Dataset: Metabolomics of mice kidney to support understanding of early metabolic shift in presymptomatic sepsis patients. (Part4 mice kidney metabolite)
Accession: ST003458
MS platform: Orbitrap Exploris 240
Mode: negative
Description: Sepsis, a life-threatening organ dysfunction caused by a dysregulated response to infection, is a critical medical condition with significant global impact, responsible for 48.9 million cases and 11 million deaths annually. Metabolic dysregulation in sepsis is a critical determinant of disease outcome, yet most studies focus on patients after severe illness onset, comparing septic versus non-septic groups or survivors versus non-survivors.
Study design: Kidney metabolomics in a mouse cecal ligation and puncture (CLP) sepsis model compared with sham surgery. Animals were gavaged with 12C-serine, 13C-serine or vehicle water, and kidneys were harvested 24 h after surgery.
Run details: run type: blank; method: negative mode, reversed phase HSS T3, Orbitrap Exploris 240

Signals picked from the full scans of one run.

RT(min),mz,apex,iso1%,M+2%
7.38,344.219,7.0e5,17,-
7.38,298.214,5.1e5,13,-
7.38,334.190,4.8e5,16,27
7.38,253.192,3.0e5,-,-
7.38,236.096,2.9e5,-,-
7.39,223.028,2.5e5,-,-
7.41,287.198,1.9e5,-,-
7.41,385.961,1.7e5,-,-
7.43,309.101,3.4e5,15,-
7.44,145.931,9.7e5,-,-
7.46,299.027,2.2e5,-,-
7.49,201.113,3.4e5,12,-
7.49,165.979,1.8e5,-,-
7.53,100.934,2.4e6,-,-
7.53,101.934,2.1e5,-,-
7.54,145.931,1.1e6,-,-
7.55,228.160,2.7e5,-,-
7.58,250.976,2.1e5,-,-
7.62,309.101,4.1e5,12,-
7.65,145.931,1.1e6,-,-
7.67,299.198,2.9e5,-,-
7.67,431.229,1.9e5,19,-
7.68,215.129,3.6e5,-,-
7.70,145.931,1.3e6,-,-
7.72,242.176,2.1e6,13,-
7.72,387.099,1.9e5,-,-
7.72,199.134,1.5e5,-,-
7.73,413.975,3.6e5,29,17
7.73,297.047,2.3e5,-,-
7.73,281.027,1.5e5,-,-
7.76,68.996,1.8e6,-,-
7.78,394.890,3.8e5,-,-
7.83,383.982,1.5e6,22,11
7.83,373.953,6.3e5,17,40
7.83,396.960,1.5e5,-,-
7.85,100.934,2.6e6,-,-
7.85,145.931,1.7e6,-,-
7.90,125.873,1.1e6,3,-
7.96,428.070,3.0e6,25,32
7.96,438.098,2.7e6,23,4
7.96,418.041,1.5e6,17,57
7.96,640.271,1.3e6,-,-
7.96,221.155,1.1e6,15,-
7.96,361.163,7.8e5,20,-
7.96,451.076,6.1e5,27,-
7.96,376.098,3.1e5,-,-
7.96,220.147,2.9e5,-,-
7.96,434.104,2.2e5,-,-
7.96,422.104,2.1e5,-,-
7.96,426.074,2.1e5,-,-
7.96,436.103,2.0e5,-,-
7.96,539.031,2.0e5,-,-
7.96,506.085,2.0e5,30,-
7.96,597.063,1.4e5,-,-
7.97,293.176,1.9e7,19,2
7.97,587.359,2.1e6,43,-
7.97,236.105,1.7e6,11,-
7.97,407.169,1.7e6,22,-
7.97,441.047,5.0e5,25,33
7.97,393.101,4.4e5,-,-
7.97,429.151,3.3e5,-,-
7.97,409.145,2.7e5,-,-
7.97,461.088,2.1e5,-,-
7.97,424.119,2.1e5,-,-
7.97,529.076,1.6e5,-,-
7.97,414.091,1.4e5,-,-
8.00,207.139,8.4e5,14,-
8.01,239.129,3.5e5,-,-
8.02,100.934,2.6e6,-,-
8.02,331.249,2.1e5,-,-
8.03,145.931,2.0e6,-,-
8.05,243.160,1.6e5,-,-
8.06,476.776,1.5e5,-,-
8.10,472.834,4.0e5,-,-
8.10,344.038,1.4e5,-,-
8.11,380.015,2.9e5,-,-
8.11,390.044,2.9e5,-,-
8.11,334.010,1.7e5,-,-
8.12,101.934,4.6e5,-,-
8.12,115.921,3.2e5,-,-
8.12,200.859,1.6e5,-,-
8.13,411.305,1.6e5,-,-
8.13,457.311,1.4e5,-,-
8.14,618.763,1.7e5,-,-
8.23,194.082,2.9e5,-,-
8.27,100.934,2.3e6,-,-
8.28,68.996,1.4e6,-,-
8.28,458.001,1.0e6,29,15
8.28,447.972,4.0e5,28,46
8.28,183.848,1.9e5,-,-
8.30,149.887,1.5e5,-,-
8.35,127.870,9.5e5,-,-
8.35,201.889,4.0e5,-,-
8.35,207.837,3.3e5,-,-
8.35,243.890,1.8e5,-,-
8.36,100.934,2.8e6,-,-
8.36,148.879,4.1e5,-,-
8.36,228.846,2.1e5,-,-
8.36,186.904,2.1e5,-,-
8.36,163.847,1.6e5,-,-
8.37,145.931,2.3e6,-,-
8.37,213.915,4.0e5,-,-
8.39,206.973,8.7e5,-,-
8.41,343.260,3.1e5,-,-
8.42,167.928,7.0e5,-,-
8.42,328.213,1.8e5,18,-
8.43,286.051,1.5e5,-,-
8.47,239.067,4.4e5,10,-
8.48,100.934,1.8e6,-,-
8.50,265.148,3.8e6,12,4
8.50,145.931,2.8e6,-,-
8.50,333.135,1.7e5,-,-
8.51,227.894,7.2e5,-,-
8.51,226.892,1.8e5,-,-
8.51,219.863,1.5e5,-,-
8.52,100.934,2.3e6,-,-
8.52,303.913,1.5e5,-,-
8.53,230.843,1.4e5,-,-
8.55,297.153,2.2e6,15,4
8.55,365.140,1.4e5,18,-
8.57,214.867,1.7e5,-,-
8.61,91.912,1.5e5,-,-
8.62,215.868,1.3e6,-,-
8.62,224.896,5.4e5,-,-
8.62,150.877,1.5e5,-,-
8.62,133.907,1.5e5,-,-
8.63,125.873,1.4e6,-,-
8.63,238.875,3.4e5,-,-
8.67,192.993,3.4e5,-,-
8.68,313.239,2.3e5,-,-
8.68,158.908,2.1e5,-,-
8.69,142.914,3.9e5,-,-
8.69,119.908,3.1e5,-,-
8.69,157.900,2.5e5,-,-
8.70,100.934,8.0e6,-,-
8.70,145.931,3.6e6,-,-
8.70,235.926,3.4e6,-,-
8.70,135.902,2.4e6,-,-
8.70,221.947,2.4e6,5,-
8.70,225.897,2.1e6,-,-
8.70,129.936,2.0e6,1,-
8.70,144.923,2.0e6,-,-
8.70,211.918,1.3e6,-,-
8.70,177.957,1.3e6,-,-
8.70,217.866,9.0e5,-,-
8.70,137.899,7.8e5,-,-
8.70,173.926,7.7e5,-,-
8.70,101.941,6.2e5,8,-
8.70,85.947,6.1e5,-,-
8.70,200.859,6.0e5,-,-
8.70,116.929,3.9e5,-,-
8.70,98.939,3.8e5,-,-
8.70,205.840,3.1e5,-,-
8.70,99.926,2.7e5,-,-
8.70,132.923,2.5e5,-,-
8.70,203.886,2.5e5,-,-
8.70,143.935,2.3e5,-,-
8.70,169.925,2.2e5,-,-
8.70,279.906,2.2e5,-,-
8.70,123.902,2.0e5,-,-
8.70,102.932,2.0e5,-,-
8.70,252.916,2.0e5,-,-
8.70,134.895,1.8e5,13,33
8.70,159.897,1.6e5,-,-
8.70,219.952,1.6e5,-,-
8.70,183.856,1.5e5,-,-
8.70,238.937,1.5e5,-,-
8.72,248.904,2.8e5,-,-
8.72,307.856,2.6e5,-,-
8.73,234.924,4.6e5,-,-
8.73,253.919,1.6e5,-,-
8.76,289.934,2.8e5,-,-
8.76,236.929,1.5e5,-,-
8.77,100.934,4.5e6,-,-
8.77,352.853,5.2e5,-,-
8.77,529.803,3.7e5,-,-
8.77,200.859,3.0e5,-,-
8.77,420.841,2.0e5,-,-
8.77,338.874,1.8e5,-,-
8.78,68.996,2.3e6,-,-
8.78,255.929,1.7e5,-,-
8.79,546.199,8.7e5,35,-
8.79,615.268,2.4e5,46,-
8.79,609.251,2.1e5,-,-
8.79,624.215,2.0e5,-,-
8.79,559.176,1.8e5,-,-
8.80,411.305,2.8e7,27,4
8.80,457.311,2.3e7,28,5
8.80,112.986,5.5e6,3,-
8.80,823.618,4.0e6,49,16
8.80,525.299,2.8e6,30,5
8.80,479.293,2.4e6,27,4
8.80,474.301,1.5e6,25,-
8.80,447.282,1.5e6,24,32
8.80,845.600,1.2e6,48,14
8.80,202.079,1.2e6,14,-
8.80,511.230,9.4e5,35,-
8.80,723.481,8.1e5,42,12
8.80,547.280,7.3e5,35,-
8.80,876.529,7.0e5,59,24
8.80,540.234,6.5e5,36,9
8.80,470.288,5.4e5,33,-
8.80,536.171,5.0e5,45,53
8.80,625.223,4.7e5,39,29
8.80,912.506,4.6e5,70,38
8.80,657.161,3.7e5,43,35
8.80,552.233,3.6e5,37,34
8.80,132.868,3.5e5,-,-
8.80,579.218,3.5e5,18,-
8.80,541.263,3.2e5,18,63
8.80,923.543,3.1e5,52,-
8.80,421.226,2.8e5,15,-
8.80,410.299,2.7e5,-,-
8.80,693.210,2.6e5,37,38
8.80,559.236,2.6e5,35,44
8.80,913.587,2.5e5,45,-
8.80,527.275,2.0e5,28,-
8.80,565.239,1.9e5,-,-
8.80,456.304,1.8e5,-,-
8.80,620.222,1.8e5,-,-
8.80,110.976,1.6e5,-,-
8.80,725.148,1.6e5,51,28
8.80,496.284,1.6e5,-,-
8.80,494.228,1.6e5,-,-
8.80,501.202,1.5e5,-,-
8.80,188.941,1.4e5,-,-
8.80,560.182,1.4e5,-,-
8.81,68.996,2.6e6,-,-
8.81,102.949,3.9e5,-,-
8.81,118.993,1.8e5,-,-
8.83,556.228,1.9e6,56,16
8.83,721.487,3.3e5,-,-
8.83,548.195,2.6e5,43,-
8.83,403.953,1.7e5,24,-
8.84,309.174,4.6e6,15,2
8.84,569.206,1.5e5,-,-
8.85,446.161,1.8e5,-,-
8.94,532.020,7.0e5,31,22
8.94,521.991,2.4e5,36,54
8.95,311.169,4.0e6,18,4
8.95,379.156,2.8e5,20,-
8.97,145.931,3.9e6,-,-
8.97,100.934,3.7e6,-,-
8.97,252.916,3.2e5,-,-
8.97,133.907,1.6e5,-,-
8.97,338.874,1.4e5,-,-
9.02,100.934,3.2e6,-,-
9.02,200.859,1.4e5,-,-
9.05,353.200,2.0e6,20,4
9.06,408.101,2.0e5,-,-
9.08,446.161,8.3e5,21,-
9.08,436.132,8.3e5,23,29
9.08,472.109,5.0e5,21,58
9.08,393.249,3.8e5,22,-
9.08,495.115,2.9e5,18,39
9.08,459.138,2.2e5,25,-
9.08,514.148,1.4e5,-,-
9.13,443.332,2.6e5,33,-
9.15,145.931,2.9e6,-,-
9.17,421.227,4.3e6,20,3
9.17,489.214,1.9e5,-,-
9.18,397.227,1.1e6,19,4
9.25,441.253,7.3e5,24,-
9.25,398.072,5.3e5,18,66
9.25,408.101,3.6e5,19,31
9.25,421.078,1.9e5,20,42
9.25,709.991,1.4e5,-,-
9.33,485.279,4.1e5,26,-
9.37,145.931,3.1e6,-,-
9.40,293.179,1.4e6,17,4
9.41,529.305,3.0e5,30,-
9.42,325.184,4.5e6,20,4
9.42,68.996,1.4e6,-,-
9.42,393.172,3.1e5,20,-
9.42,482.166,1.6e5,-,-
9.47,573.332,2.3e5,31,-
9.53,68.996,1.3e6,-,-
9.57,68.996,1.4e6,-,-
9.64,145.931,3.6e6,-,-
9.64,529.803,5.2e5,-,-
9.64,200.859,2.1e5,-,-
9.64,515.823,1.8e5,-,-
9.64,338.874,1.5e5,-,-
9.69,100.934,2.9e6,-,-
9.78,125.873,1.4e6,-,-
9.86,100.934,6.7e6,-,-
9.86,145.931,3.3e6,-,-
9.86,101.934,7.1e5,-,-
9.86,200.859,6.8e5,-,-
9.86,115.921,4.7e5,-,-
9.86,212.911,3.5e5,-,-
9.86,98.939,3.0e5,-,-
9.86,183.856,2.1e5,-,-
9.86,102.932,1.9e5,-,-
9.86,312.836,1.7e5,-,-
9.86,225.799,1.4e5,-,-
9.91,145.931,2.6e6,-,-
9.92,337.206,5.6e5,20,-
9.93,100.934,2.8e6,-,-
9.98,606.039,2.0e5,54,24
10.00,339.200,1.8e6,21,4
10.01,145.931,2.3e6,-,-
10.01,407.187,1.4e5,-,-
10.03,68.996,1.3e6,-,-
10.04,328.098,4.1e5,20,-
10.04,341.076,1.5e5,-,-
10.06,100.934,4.4e6,-,-
10.06,200.859,2.9e5,-,-
10.12,145.931,3.7e6,-,-
10.12,68.996,1.3e6,-,-
10.12,219.951,1.5e5,-,-
10.18,145.931,3.0e6,-,-
10.23,381.232,3.5e5,18,-
10.25,100.934,2.9e6,-,-
10.36,100.934,3.4e6,-,-
10.37,145.931,3.7e6,-,-
10.37,125.873,1.7e6,-,-
10.37,123.902,2.5e5,-,-
10.37,223.901,1.6e5,-,-
10.43,425.258,2.1e5,20,-
10.50,145.931,2.5e6,-,-
10.53,100.934,2.9e6,-,-
10.54,145.931,2.6e6,-,-
10.69,100.934,3.1e6,-,-
10.86,100.934,3.5e6,-,-
10.86,200.859,2.1e5,-,-
10.87,145.931,2.9e6,-,-
11.01,100.934,2.9e6,-,-
11.02,145.931,2.9e6,-,-
11.12,145.931,2.4e6,-,-
11.20,100.934,3.1e6,-,-
11.25,145.931,6.0e6,-,-
11.25,100.934,4.3e6,-,-
11.25,129.936,1.8e6,3,-
11.25,352.853,6.8e5,-,-
11.25,101.941,6.8e5,-,-
11.25,115.921,3.1e5,-,-
11.25,200.859,2.9e5,-,-
11.25,338.874,2.2e5,-,-
11.25,219.951,2.1e5,-,-
11.36,100.934,3.5e6,-,-
11.36,145.931,3.0e6,-,-
11.42,100.934,2.8e6,-,-
11.46,100.934,1.8e6,-,-
11.52,100.934,3.9e6,-,-
11.60,145.931,3.0e6,-,-
11.68,100.934,3.0e6,-,-
11.75,100.934,2.7e6,-,-
11.86,100.934,5.1e6,-,-
11.86,200.859,5.1e5,-,-
11.86,212.911,3.9e5,-,-
11.86,183.856,2.4e5,-,-
11.86,312.836,1.7e5,-,-
11.86,225.798,1.6e5,-,-
11.86,199.851,1.4e5,-,-
11.87,145.931,3.4e6,-,-
11.92,100.934,4.2e6,-,-
11.95,223.902,1.4e5,-,-
12.04,145.931,5.7e6,-,-
12.04,100.934,3.1e6,-,-
12.04,352.853,7.2e5,-,-
12.04,529.802,3.6e5,-,-
12.04,338.874,1.9e5,-,-
12.04,219.951,1.6e5,-,-
12.04,223.902,1.5e5,-,-
12.07,125.873,1.6e6,-,-
12.11,100.934,1.9e6,-,-
12.19,100.934,3.0e6,-,-
12.25,145.931,3.9e6,-,-
12.30,100.934,3.9e6,-,-
12.30,200.859,3.0e5,-,-
12.30,223.901,1.4e5,-,-
12.34,145.931,4.6e6,-,-
12.34,219.951,1.6e5,-,-
12.34,223.901,1.6e5,-,-
12.44,145.931,2.9e6,-,-
12.52,100.934,2.9e6,-,-
12.54,145.931,2.9e6,-,-
12.62,100.934,2.3e6,-,-
12.63,145.931,3.2e6,-,-
12.69,100.934,3.5e6,-,-
12.69,145.931,3.2e6,-,-
12.84,100.934,3.7e6,-,-
12.88,145.931,2.5e6,-,-
13.00,145.931,2.6e6,-,-
13.13,145.931,2.8e6,-,-
13.14,100.934,3.0e6,-,-
13.19,100.934,3.4e6,-,-
13.23,100.934,2.2e6,-,-
13.45,145.931,3.0e6,-,-
13.51,100.934,3.3e6,-,-
13.67,145.931,4.4e6,-,-
13.68,100.934,3.3e6,-,-
13.86,68.996,1.2e6,-,-
13.98,145.931,3.6e6,-,-
14.02,100.934,4.3e6,-,-
14.06,200.859,3.2e5,-,-
14.13,100.934,7.3e6,-,-
14.13,145.931,3.8e6,-,-
14.13,200.859,1.3e6,-,-
